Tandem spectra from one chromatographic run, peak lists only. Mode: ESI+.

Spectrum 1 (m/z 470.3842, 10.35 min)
57.071 -> 10
74.097 -> 100
217.170 -> 18
303.335 -> 4

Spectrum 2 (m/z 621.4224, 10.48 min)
74.097 -> 100
147.186 -> 11
183.162 -> 55
185.159 -> 12
621.417 -> 5

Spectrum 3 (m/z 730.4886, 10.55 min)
74.097 -> 100
147.186 -> 14
183.162 -> 89
185.159 -> 19
292.230 -> 4
294.226 -> 2
401.294 -> 3
403.292 -> 2

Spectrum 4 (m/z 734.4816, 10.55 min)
74.097 -> 100
80.948 -> 2
147.185 -> 13
183.162 -> 50
184.166 -> 4
185.159 -> 47
294.224 -> 4

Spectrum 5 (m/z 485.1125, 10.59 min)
53.900 -> 6
74.097 -> 12
80.948 -> 5
95.122 -> 4
217.920 -> 26
303.320 -> 5
427.389 -> 5
485.113 -> 100

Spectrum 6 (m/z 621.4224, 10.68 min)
74.097 -> 100
147.186 -> 9
183.162 -> 55
185.159 -> 13
303.332 -> 2

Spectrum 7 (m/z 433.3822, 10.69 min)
53.963 -> 4
57.071 -> 17
74.097 -> 100
76.009 -> 4
116.011 -> 4
192.882 -> 5
207.039 -> 5
289.255 -> 4
303.333 -> 7

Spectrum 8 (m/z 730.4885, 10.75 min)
57.071 -> 2
74.097 -> 100
147.186 -> 16
183.162 -> 100
185.159 -> 21
217.022 -> 9
292.229 -> 5
294.225 -> 3
401.292 -> 3
403.290 -> 3
605.416 -> 2

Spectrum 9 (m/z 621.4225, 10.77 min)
74.097 -> 100
147.186 -> 11
183.162 -> 52
185.160 -> 13

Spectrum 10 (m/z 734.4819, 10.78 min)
74.097 -> 100
75.101 -> 3
147.186 -> 13
169.176 -> 2
183.162 -> 41
184.165 -> 3
185.159 -> 46
233.977 -> 2
239.758 -> 2
294.226 -> 3
303.319 -> 4
356.808 -> 2
447.949 -> 3
550.554 -> 2

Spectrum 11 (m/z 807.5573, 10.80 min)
57.071 -> 3
74.097 -> 100
216.877 -> 12
303.322 -> 3
371.293 -> 27

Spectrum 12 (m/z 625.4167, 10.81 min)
57.071 -> 3
74.097 -> 100
74.913 -> 2
75.100 -> 3
94.944 -> 2
147.186 -> 7
171.013 -> 5
183.162 -> 21
185.159 -> 30
219.149 -> 2

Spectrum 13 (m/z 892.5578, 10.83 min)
74.097 -> 88
121.930 -> 2
147.186 -> 15
183.162 -> 100
185.160 -> 16
292.228 -> 9
294.225 -> 3
303.340 -> 2
401.294 -> 23
403.293 -> 15
740.289 -> 2

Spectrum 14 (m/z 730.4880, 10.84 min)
74.097 -> 100
147.186 -> 15
183.162 -> 90
185.159 -> 18
292.228 -> 5
294.226 -> 2
401.294 -> 2
403.290 -> 2

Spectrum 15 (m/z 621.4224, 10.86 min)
74.097 -> 100
147.186 -> 10
183.162 -> 54
185.159 -> 14

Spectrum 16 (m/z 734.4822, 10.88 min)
74.097 -> 100
75.100 -> 3
147.186 -> 14
183.162 -> 50
184.165 -> 3
185.159 -> 44
294.224 -> 3

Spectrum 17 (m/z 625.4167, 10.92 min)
74.097 -> 100
75.100 -> 2
147.185 -> 9
183.162 -> 25
184.167 -> 3
185.159 -> 32
303.317 -> 3

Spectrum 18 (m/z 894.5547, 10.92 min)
74.097 -> 79
147.186 -> 14
183.162 -> 100
185.160 -> 31
292.228 -> 7
294.225 -> 5
401.296 -> 13
403.291 -> 27
405.288 -> 4

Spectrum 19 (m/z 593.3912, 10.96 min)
52.014 -> 3
57.071 -> 5
74.097 -> 100
75.100 -> 3
76.037 -> 3
147.186 -> 8
183.162 -> 49
185.159 -> 11
216.906 -> 26
248.168 -> 4
303.327 -> 8
310.311 -> 12

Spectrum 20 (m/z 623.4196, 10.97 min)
74.097 -> 100
147.186 -> 10
183.162 -> 35
185.159 -> 24

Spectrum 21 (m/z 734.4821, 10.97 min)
74.097 -> 100
75.100 -> 2
142.159 -> 2
147.186 -> 15
183.162 -> 46
184.166 -> 3
185.159 -> 48
186.162 -> 2
218.001 -> 4
294.225 -> 3

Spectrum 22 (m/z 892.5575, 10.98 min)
74.097 -> 77
147.186 -> 15
183.162 -> 100
185.159 -> 14
217.872 -> 5
292.227 -> 8
294.226 -> 3
303.333 -> 2
401.293 -> 22
403.292 -> 13

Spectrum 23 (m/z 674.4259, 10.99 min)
57.071 -> 3
74.097 -> 100
147.186 -> 10
183.162 -> 67
185.159 -> 17
292.230 -> 4
303.331 -> 3
485.329 -> 2

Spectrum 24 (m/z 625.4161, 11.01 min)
74.097 -> 100
75.100 -> 3
147.186 -> 8
171.015 -> 3
183.163 -> 26
185.159 -> 38
303.320 -> 4

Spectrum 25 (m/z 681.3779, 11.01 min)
57.071 -> 3
74.097 -> 100
75.100 -> 6
96.079 -> 4
132.055 -> 37
134.052 -> 18
183.163 -> 8
185.159 -> 4
205.144 -> 5
217.045 -> 4
217.072 -> 6
241.121 -> 5
243.118 -> 5
352.183 -> 5

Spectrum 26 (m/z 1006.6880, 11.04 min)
74.097 -> 100
183.162 -> 6
218.985 -> 6
303.333 -> 2
386.272 -> 11
459.361 -> 19

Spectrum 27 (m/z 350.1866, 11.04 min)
74.024 -> 3
74.097 -> 100
95.086 -> 3
96.079 -> 18
132.055 -> 77
193.996 -> 3

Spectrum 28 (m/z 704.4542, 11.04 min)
74.097 -> 100
75.101 -> 3
136.873 -> 3
137.960 -> 3
147.186 -> 10
183.163 -> 58
185.159 -> 27
216.148 -> 3
217.756 -> 13
294.226 -> 5
303.332 -> 4
318.816 -> 3

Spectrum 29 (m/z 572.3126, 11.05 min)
57.071 -> 6
74.097 -> 100
75.101 -> 5
89.060 -> 5
96.079 -> 12
132.055 -> 83
134.052 -> 48
183.162 -> 8
185.159 -> 6
205.144 -> 11
207.142 -> 4
243.117 -> 4
303.313 -> 4
303.346 -> 6

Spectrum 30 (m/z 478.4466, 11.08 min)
57.071 -> 12
74.097 -> 100
78.912 -> 3
218.886 -> 10
236.079 -> 4
303.333 -> 4

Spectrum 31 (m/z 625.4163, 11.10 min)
74.097 -> 100
75.101 -> 5
147.185 -> 8
171.014 -> 4
183.163 -> 23
185.159 -> 31
303.344 -> 3

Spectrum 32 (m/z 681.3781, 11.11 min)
57.071 -> 4
74.097 -> 100
75.100 -> 6
96.079 -> 3
132.055 -> 27
134.052 -> 13
183.162 -> 6
205.144 -> 3
207.142 -> 2
217.053 -> 10
243.117 -> 2
303.321 -> 2
352.183 -> 3

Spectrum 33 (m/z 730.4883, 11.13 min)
74.097 -> 100
147.186 -> 15
183.162 -> 96
185.159 -> 17
292.228 -> 5
294.225 -> 3
401.292 -> 3
403.294 -> 3

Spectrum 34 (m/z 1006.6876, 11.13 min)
74.097 -> 100
183.163 -> 6
185.160 -> 3
303.339 -> 3
386.272 -> 12
459.362 -> 21

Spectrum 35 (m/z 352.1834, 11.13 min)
74.097 -> 100
96.079 -> 20
132.055 -> 39
134.052 -> 21
303.333 -> 10
340.132 -> 4

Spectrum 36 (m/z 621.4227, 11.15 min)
74.097 -> 100
147.186 -> 10
183.162 -> 53
185.159 -> 13

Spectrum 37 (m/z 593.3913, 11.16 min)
74.097 -> 100
147.186 -> 6
183.162 -> 47
185.159 -> 12
212.218 -> 4
218.981 -> 7
219.004 -> 7
310.309 -> 9

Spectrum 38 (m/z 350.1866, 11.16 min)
57.915 -> 5
74.097 -> 100
96.079 -> 23
132.055 -> 71

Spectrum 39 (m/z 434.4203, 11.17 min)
57.070 -> 12
74.097 -> 100
219.950 -> 19
280.895 -> 6

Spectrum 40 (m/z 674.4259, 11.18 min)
74.097 -> 100
78.929 -> 3
85.998 -> 4
99.900 -> 3
143.913 -> 4
147.186 -> 15
182.958 -> 4
183.162 -> 59
185.159 -> 11
187.161 -> 4
303.304 -> 7
303.346 -> 11
441.882 -> 3

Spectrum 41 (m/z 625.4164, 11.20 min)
71.959 -> 2
74.097 -> 100
75.100 -> 3
147.186 -> 11
171.014 -> 2
183.163 -> 23
185.159 -> 31
194.122 -> 2
303.304 -> 4
303.344 -> 5
329.091 -> 3
347.810 -> 3
356.435 -> 3
610.282 -> 3

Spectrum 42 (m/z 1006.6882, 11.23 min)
74.097 -> 100
183.163 -> 3
386.272 -> 15
459.363 -> 22

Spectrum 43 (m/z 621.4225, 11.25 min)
74.097 -> 100
147.186 -> 11
183.162 -> 54
185.159 -> 13

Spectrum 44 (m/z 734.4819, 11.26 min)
74.097 -> 100
75.100 -> 3
142.159 -> 8
147.186 -> 12
183.162 -> 51
184.165 -> 3
185.159 -> 46
294.225 -> 4
303.330 -> 3
403.289 -> 2
405.288 -> 3

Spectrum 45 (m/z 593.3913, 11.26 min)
65.051 -> 5
74.097 -> 100
114.960 -> 4
147.186 -> 9
183.162 -> 41
185.160 -> 9
303.299 -> 5
303.334 -> 9

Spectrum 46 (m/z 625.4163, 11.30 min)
57.071 -> 3
74.097 -> 100
105.949 -> 3
147.186 -> 11
171.015 -> 5
183.163 -> 27
185.159 -> 37
303.314 -> 4
429.685 -> 3
528.199 -> 3

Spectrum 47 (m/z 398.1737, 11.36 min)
74.097 -> 12
120.008 -> 3
172.068 -> 4
217.271 -> 21
303.345 -> 4
357.147 -> 100
398.175 -> 7

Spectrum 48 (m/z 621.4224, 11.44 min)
57.000 -> 4
69.909 -> 3
74.097 -> 100
78.908 -> 3
147.186 -> 11
163.132 -> 4
183.162 -> 56
185.160 -> 13
303.323 -> 8
524.043 -> 4
621.422 -> 11

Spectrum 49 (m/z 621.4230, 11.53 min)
53.901 -> 6
63.045 -> 6
74.097 -> 100
147.186 -> 9
183.163 -> 46
185.159 -> 10
215.844 -> 6
215.942 -> 6
217.172 -> 36
217.198 -> 11
303.333 -> 12
493.854 -> 6
621.420 -> 11

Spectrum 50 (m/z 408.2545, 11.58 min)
57.071 -> 11
74.097 -> 100
303.310 -> 5
335.164 -> 28

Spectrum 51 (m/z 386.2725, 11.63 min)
57.070 -> 14
74.097 -> 100
296.677 -> 3

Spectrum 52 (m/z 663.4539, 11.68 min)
55.028 -> 4
57.071 -> 23
217.085 -> 3
217.111 -> 8
251.047 -> 3
303.331 -> 3
327.035 -> 3
327.078 -> 44
383.141 -> 53
439.203 -> 66
495.266 -> 100
551.329 -> 36
607.390 -> 8
663.456 -> 8

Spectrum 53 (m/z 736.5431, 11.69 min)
57.071 -> 13
74.097 -> 100
327.079 -> 3
383.141 -> 5
439.203 -> 7
495.266 -> 11
551.329 -> 5
607.391 -> 3

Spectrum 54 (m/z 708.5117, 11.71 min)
57.071 -> 17
74.097 -> 4
218.095 -> 13
327.077 -> 24
357.149 -> 8
383.140 -> 39
422.882 -> 3
439.203 -> 66
495.266 -> 100
495.350 -> 4
549.624 -> 3
551.329 -> 60
607.390 -> 37
663.453 -> 10

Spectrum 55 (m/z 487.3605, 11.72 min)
57.941 -> 4
64.978 -> 4
74.097 -> 15
77.106 -> 4
80.949 -> 10
220.988 -> 4
303.317 -> 6
332.836 -> 4
371.164 -> 16
487.362 -> 100

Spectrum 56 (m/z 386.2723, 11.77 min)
57.071 -> 14
74.097 -> 100
161.904 -> 5
191.969 -> 5

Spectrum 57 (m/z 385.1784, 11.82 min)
74.097 -> 9
141.984 -> 4
194.933 -> 4
303.326 -> 14
385.179 -> 100

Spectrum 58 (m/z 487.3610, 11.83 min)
64.978 -> 6
74.097 -> 24
79.958 -> 3
80.949 -> 8
134.113 -> 4
371.164 -> 21
451.921 -> 4
487.362 -> 100

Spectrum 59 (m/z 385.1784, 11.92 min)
59.897 -> 4
62.982 -> 6
73.878 -> 5
74.097 -> 9
86.072 -> 6
303.336 -> 13
385.179 -> 100

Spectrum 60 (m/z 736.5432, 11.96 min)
57.071 -> 13
74.097 -> 100
218.032 -> 18
303.328 -> 5
351.760 -> 4
357.147 -> 14
495.266 -> 13
551.326 -> 6
731.322 -> 4

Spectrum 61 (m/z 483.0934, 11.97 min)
74.097 -> 3
80.948 -> 22
82.945 -> 6
90.977 -> 4
120.850 -> 4
129.988 -> 4
141.989 -> 3
148.006 -> 3
219.144 -> 13
271.756 -> 4
357.147 -> 100

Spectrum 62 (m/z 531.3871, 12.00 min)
59.042 -> 6
74.097 -> 5
80.949 -> 11
303.336 -> 8
357.148 -> 27
416.043 -> 5
486.874 -> 5
531.388 -> 100

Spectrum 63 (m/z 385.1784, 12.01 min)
53.002 -> 4
69.027 -> 4
73.937 -> 5
74.097 -> 7
96.047 -> 5
303.322 -> 14
335.354 -> 5
385.179 -> 100

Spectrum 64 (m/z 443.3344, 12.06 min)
80.949 -> 4
185.030 -> 9
261.900 -> 3
303.312 -> 3
385.179 -> 11
443.335 -> 100

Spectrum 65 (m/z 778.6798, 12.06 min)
74.097 -> 9
80.948 -> 8
90.859 -> 5
95.132 -> 5
108.873 -> 5
354.901 -> 5
357.143 -> 7
365.880 -> 6
497.409 -> 33
499.425 -> 30
541.030 -> 5
585.808 -> 7
778.684 -> 100

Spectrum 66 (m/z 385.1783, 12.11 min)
74.097 -> 32
216.885 -> 33
303.320 -> 8
385.179 -> 100

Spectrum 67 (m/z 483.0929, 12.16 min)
80.948 -> 19
120.845 -> 3
153.005 -> 3
303.320 -> 6
357.109 -> 2
357.147 -> 100
395.365 -> 3
398.172 -> 5

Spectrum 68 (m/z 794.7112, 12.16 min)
74.097 -> 10
80.948 -> 5
112.848 -> 4
128.152 -> 4
216.902 -> 8
216.927 -> 25
232.076 -> 5
303.329 -> 10
335.167 -> 6
357.145 -> 5
513.439 -> 63
794.713 -> 100

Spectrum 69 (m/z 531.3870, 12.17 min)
74.097 -> 5
80.948 -> 10
113.994 -> 4
256.249 -> 5
337.083 -> 4
349.183 -> 4
357.147 -> 28
531.387 -> 100

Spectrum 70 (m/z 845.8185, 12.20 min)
74.097 -> 55
75.100 -> 4
171.149 -> 2
210.185 -> 100
210.209 -> 3
227.212 -> 27
474.430 -> 5
491.456 -> 7

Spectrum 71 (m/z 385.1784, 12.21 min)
73.025 -> 4
74.097 -> 16
82.945 -> 6
130.154 -> 4
171.163 -> 4
185.162 -> 5
232.177 -> 4
385.179 -> 100

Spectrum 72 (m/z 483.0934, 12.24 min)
55.054 -> 3
80.948 -> 19
85.094 -> 3
242.938 -> 4
303.340 -> 4
357.147 -> 100
411.096 -> 3

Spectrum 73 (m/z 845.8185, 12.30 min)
74.097 -> 33
95.086 -> 2
210.185 -> 100
210.208 -> 4
227.212 -> 29
474.429 -> 5
491.457 -> 10

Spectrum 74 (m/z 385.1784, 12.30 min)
74.097 -> 9
82.946 -> 6
183.933 -> 5
225.232 -> 5
303.324 -> 9
339.813 -> 6
361.110 -> 5
385.178 -> 100

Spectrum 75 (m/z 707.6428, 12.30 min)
66.050 -> 4
74.097 -> 14
75.955 -> 4
95.010 -> 4
357.146 -> 9
498.410 -> 4
707.640 -> 100

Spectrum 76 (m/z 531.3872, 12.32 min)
59.041 -> 5
80.948 -> 10
139.120 -> 4
216.834 -> 19
216.860 -> 12
289.931 -> 4
291.849 -> 4
303.344 -> 8
357.149 -> 24
474.693 -> 5
531.388 -> 100

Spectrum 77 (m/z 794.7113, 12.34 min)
64.978 -> 5
74.097 -> 9
99.950 -> 4
105.082 -> 4
157.089 -> 5
256.027 -> 5
303.324 -> 13
335.165 -> 5
357.147 -> 5
376.819 -> 4
445.704 -> 4
513.439 -> 47
783.017 -> 5
794.709 -> 100

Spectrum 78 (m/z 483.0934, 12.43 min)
64.978 -> 5
80.949 -> 24
82.945 -> 7
90.977 -> 5
124.952 -> 4
179.100 -> 4
190.819 -> 4
216.916 -> 7
216.941 -> 24
303.318 -> 7
357.147 -> 100
417.493 -> 4
425.418 -> 5

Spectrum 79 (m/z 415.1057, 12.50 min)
80.948 -> 22
82.945 -> 11
90.977 -> 5
171.015 -> 4
303.340 -> 5
357.147 -> 100
398.174 -> 8

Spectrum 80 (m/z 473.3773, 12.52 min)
62.040 -> 6
74.097 -> 100
80.948 -> 18
86.015 -> 6
148.840 -> 5
303.320 -> 22
357.147 -> 28

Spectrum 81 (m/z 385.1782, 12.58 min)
87.866 -> 6
216.848 -> 47
303.327 -> 16
320.925 -> 6
385.178 -> 100

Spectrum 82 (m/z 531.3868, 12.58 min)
59.042 -> 3
130.860 -> 4
149.982 -> 3
217.027 -> 11
217.054 -> 16
218.008 -> 3
261.190 -> 4
303.320 -> 7
357.144 -> 4
478.910 -> 4
531.386 -> 100

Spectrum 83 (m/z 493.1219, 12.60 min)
50.923 -> 5
74.097 -> 11
90.978 -> 6
214.000 -> 5
303.317 -> 12
303.353 -> 6
318.767 -> 5
357.147 -> 100
413.323 -> 21
428.082 -> 5

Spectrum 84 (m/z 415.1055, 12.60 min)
63.974 -> 5
73.047 -> 15
80.948 -> 28
82.945 -> 21
88.025 -> 6
90.977 -> 10
91.058 -> 28
171.014 -> 6
280.340 -> 5
344.975 -> 22
357.147 -> 100
368.957 -> 6

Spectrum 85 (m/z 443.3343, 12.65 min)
80.948 -> 3
82.945 -> 2
129.987 -> 4
171.014 -> 4
185.030 -> 10
217.115 -> 17
231.891 -> 3
303.304 -> 2
303.342 -> 4
374.881 -> 3
385.179 -> 7
443.335 -> 100

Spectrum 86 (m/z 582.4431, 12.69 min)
57.071 -> 8
74.097 -> 100
244.754 -> 6
270.312 -> 6
298.059 -> 6
303.324 -> 12
467.999 -> 7

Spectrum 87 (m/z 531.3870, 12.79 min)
80.904 -> 4
217.027 -> 19
217.053 -> 14
290.789 -> 5
303.315 -> 9
303.348 -> 7
531.388 -> 100

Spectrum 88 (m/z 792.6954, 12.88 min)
74.097 -> 4
79.958 -> 3
88.075 -> 4
90.977 -> 5
145.013 -> 4
303.338 -> 6
393.425 -> 4
511.424 -> 26
513.441 -> 31
792.694 -> 100

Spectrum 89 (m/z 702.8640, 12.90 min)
80.948 -> 8
82.945 -> 6
90.977 -> 100
129.987 -> 21
158.964 -> 68
217.795 -> 15
217.821 -> 18
226.952 -> 89
265.963 -> 5
303.318 -> 12
333.921 -> 6
371.162 -> 37
673.957 -> 7

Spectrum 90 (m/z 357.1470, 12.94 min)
177.010 -> 3
222.813 -> 3
222.899 -> 3
303.307 -> 4
303.341 -> 4
357.147 -> 100

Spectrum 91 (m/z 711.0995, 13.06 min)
84.044 -> 4
90.977 -> 6
101.887 -> 4
158.964 -> 5
160.067 -> 4
176.213 -> 4
303.340 -> 9
317.710 -> 4
371.163 -> 100
412.191 -> 7
439.151 -> 27
450.832 -> 4
548.425 -> 4

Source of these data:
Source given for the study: environmental samples
Acquired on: Q Exactive HF
Preparation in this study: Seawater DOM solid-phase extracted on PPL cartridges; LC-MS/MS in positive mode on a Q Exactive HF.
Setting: ocean cast 67
Extract: PPL solid-phase extraction
Method: LC-MS/MS positive mode, Q Exactive HF
Material: seawater dissolved organic matter
Title: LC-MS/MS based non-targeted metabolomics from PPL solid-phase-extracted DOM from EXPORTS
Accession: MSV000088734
